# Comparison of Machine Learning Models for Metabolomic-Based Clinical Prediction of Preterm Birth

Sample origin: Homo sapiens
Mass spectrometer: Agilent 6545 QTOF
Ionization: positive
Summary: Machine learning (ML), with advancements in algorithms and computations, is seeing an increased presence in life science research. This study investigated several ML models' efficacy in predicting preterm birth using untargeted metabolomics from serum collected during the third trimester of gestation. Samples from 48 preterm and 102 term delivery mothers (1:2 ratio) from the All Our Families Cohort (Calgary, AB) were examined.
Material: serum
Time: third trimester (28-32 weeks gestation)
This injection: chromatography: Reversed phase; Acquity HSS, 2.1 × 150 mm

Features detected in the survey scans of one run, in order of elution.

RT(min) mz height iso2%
1.20 85.498 6.4e2 -
1.20 321.016 5.3e2 -
1.21 238.013 1.8e3 -
1.21 94.504 1.4e3 -
1.21 147.030 7.2e2 -
1.22 269.053 3.2e3 -
1.22 234.066 5.9e2 -
1.22 103.023 2.3e3 -
1.22 215.069 1.3e3 -
1.22 193.997 1.1e3 -
1.22 286.043 8.8e2 -
1.23 113.963 2.9e3 -
1.23 192.979 2.9e3 -
1.23 89.507 1.6e3 -
1.23 66.004 1.5e3 -
1.23 158.047 1.1e3 -
1.23 311.064 7.6e2 -
1.23 86.517 1.7e3 -
1.23 132.987 1.4e3 -
1.23 114.025 1.0e3 -
1.23 112.990 1.0e3 -
1.23 158.962 8.2e2 -
1.23 132.004 6.5e2 -
1.23 191.971 6.3e2 -
1.24 126.054 1.4e3 -
1.24 313.079 1.4e3 -
1.25 156.063 1.6e3 -
1.25 140.031 8.6e2 -
1.25 162.050 5.7e2 -
1.25 108.044 5.5e2 -
1.25 214.068 3.0e3 -
1.25 230.063 1.7e3 -
1.25 299.029 1.5e3 -
1.25 208.068 1.2e3 -
1.25 172.040 1.1e3 -
1.25 194.619 7.4e2 -
1.25 282.118 5.6e2 -
1.25 226.068 5.4e2 -
1.26 148.096 2.5e3 -
1.26 284.169 1.8e3 -
1.26 267.058 1.3e3 -
1.26 191.018 1.3e3 -
1.26 273.093 1.0e3 -
1.26 219.133 9.0e2 -
1.26 297.179 8.1e2 -
1.26 244.042 6.3e2 -
1.26 273.057 5.7e2 -
1.26 290.085 5.4e2 -
1.27 217.067 4.2e3 -
1.27 219.097 2.7e3 -
1.27 204.063 2.5e3 -
1.27 312.109 2.5e3 -
1.27 244.121 2.2e3 -
1.27 200.100 2.2e3 -
1.27 176.091 2.2e3 -
1.27 158.117 2.1e3 -
1.27 172.096 2.1e3 -
1.27 226.107 2.0e3 -
1.27 227.102 1.9e3 -
1.27 214.107 1.9e3 -
1.27 216.122 1.7e3 -
1.27 293.170 1.7e3 -
1.27 254.123 1.7e3 -
1.27 318.078 1.6e3 -
1.27 152.031 1.5e3 -
1.27 147.076 1.4e3 -
1.27 386.200 1.3e3 -
1.27 206.138 1.2e3 -
1.27 229.117 1.2e3 -
1.27 259.127 1.1e3 -
1.27 201.122 1.1e3 -
1.27 170.081 1.0e3 -
1.27 234.132 1.0e3 -
1.27 337.062 9.8e2 -
1.27 174.076 9.6e2 -
1.27 305.082 9.4e2 -
1.27 388.228 9.2e2 -
1.27 405.025 8.8e2 -
1.27 310.146 8.8e2 -
1.27 206.102 8.6e2 -
1.27 116.106 7.9e2 -
1.27 84.044 7.7e2 -
1.27 248.112 7.6e2 -
1.27 159.153 7.4e2 -
1.27 250.127 7.3e2 -
1.27 222.132 7.1e2 -
1.27 245.074 7.1e2 -
1.27 315.190 7.0e2 -
1.27 102.127 7.0e2 -
1.27 236.112 6.9e2 -
1.27 214.141 6.8e2 -
1.27 212.999 6.8e2 -
1.27 292.137 6.6e2 -
1.27 328.221 6.4e2 -
1.27 224.089 6.4e2 -
1.27 246.135 6.3e2 -
1.27 325.158 6.1e2 -
1.27 217.123 6.1e2 -
1.27 366.114 6.0e2 -
1.27 211.067 5.9e2 -
1.27 142.086 5.8e2 -
1.27 278.121 5.5e2 -
1.27 243.136 5.4e2 -
1.27 339.138 5.4e2 -
1.27 162.076 5.3e2 -
1.27 260.158 5.3e2 -
1.27 304.147 5.2e2 -
1.27 100.075 4.2e3 -
1.27 311.195 4.1e3 -
1.27 318.118 3.8e3 -
1.27 260.111 3.6e3 -
1.27 174.113 3.6e3 -
1.27 213.122 3.4e3 -
1.27 153.040 3.3e3 -
1.27 180.101 3.1e3 -
1.27 104.053 2.9e3 -
1.27 128.070 2.8e3 -
1.27 232.117 2.5e3 -
1.27 198.112 2.2e3 -
1.27 187.107 2.2e3 -
1.27 227.138 2.1e3 -
1.27 204.123 1.8e3 -
1.27 234.096 1.6e3 -
1.27 124.076 1.4e3 -
1.27 326.122 1.4e3 -
1.27 102.054 1.3e3 -
1.27 114.055 1.2e3 -
1.27 299.195 1.2e3 -
1.27 160.107 1.2e3 -
1.27 246.097 1.1e3 -
1.27 203.138 9.7e2 -
1.27 146.117 9.4e2 -
1.27 158.091 9.2e2 -
1.27 209.058 8.8e2 -
1.27 212.089 8.5e2 -
1.27 450.195 8.4e2 -
1.27 357.164 8.3e2 -
1.27 233.113 8.2e2 -
1.27 103.054 8.0e2 -
1.27 200.124 7.9e2 -
1.27 359.044 7.6e2 -
1.27 132.065 7.4e2 -
1.27 228.122 7.2e2 -
1.27 309.165 7.2e2 -
1.27 171.112 6.9e2 -
1.27 323.027 6.9e2 -
1.27 196.096 6.8e2 -
1.27 348.163 6.7e2 -
1.27 56.049 6.4e2 -
1.27 286.094 6.4e2 -
1.27 326.242 6.3e2 -
1.27 269.159 6.0e2 -
1.27 128.106 5.9e2 -
1.27 308.132 5.6e2 -
1.27 225.123 5.5e2 -
1.27 326.179 5.4e2 -
1.27 203.106 5.2e2 -
1.28 153.065 4.1e3 -
1.28 113.034 2.2e3 -
1.28 205.067 1.8e3 -
1.28 241.154 1.7e3 -
1.28 138.090 1.5e3 -
1.28 110.059 1.5e3 -
1.28 124.086 1.2e3 -
1.28 230.138 1.2e3 -
1.28 230.111 1.1e3 -
1.28 156.101 1.1e3 -
1.28 172.132 1.0e3 -
1.28 171.148 9.7e2 -
1.28 258.131 9.4e2 -
1.28 247.133 9.2e2 -
1.28 184.058 9.1e2 -
1.28 89.070 9.0e2 -
1.28 242.104 8.6e2 -
1.28 263.109 8.1e2 -
1.28 110.070 7.9e2 -
1.28 125.071 7.2e2 -
1.28 176.127 6.8e2 -
1.28 381.135 6.3e2 -
1.28 114.091 6.3e2 -
1.28 170.117 5.9e2 -
1.28 297.012 5.7e2 -
1.28 303.122 5.7e2 -
1.28 245.150 5.3e2 -
1.28 210.111 1.0e3 -
1.28 247.078 9.5e2 -
1.28 233.098 8.9e2 -
1.28 240.083 8.9e2 -
1.28 303.030 8.7e2 -
1.28 139.074 7.5e2 -
1.28 157.097 6.9e2 -
1.28 267.169 5.9e2 -
1.28 315.001 5.7e2 -
1.28 269.185 5.7e2 -
1.28 233.148 5.2e2 -
1.29 236.998 2.3e3 -
1.29 316.135 2.1e3 -
1.29 209.089 9.1e2 -
1.29 219.017 8.9e2 -
1.29 98.096 6.6e2 -
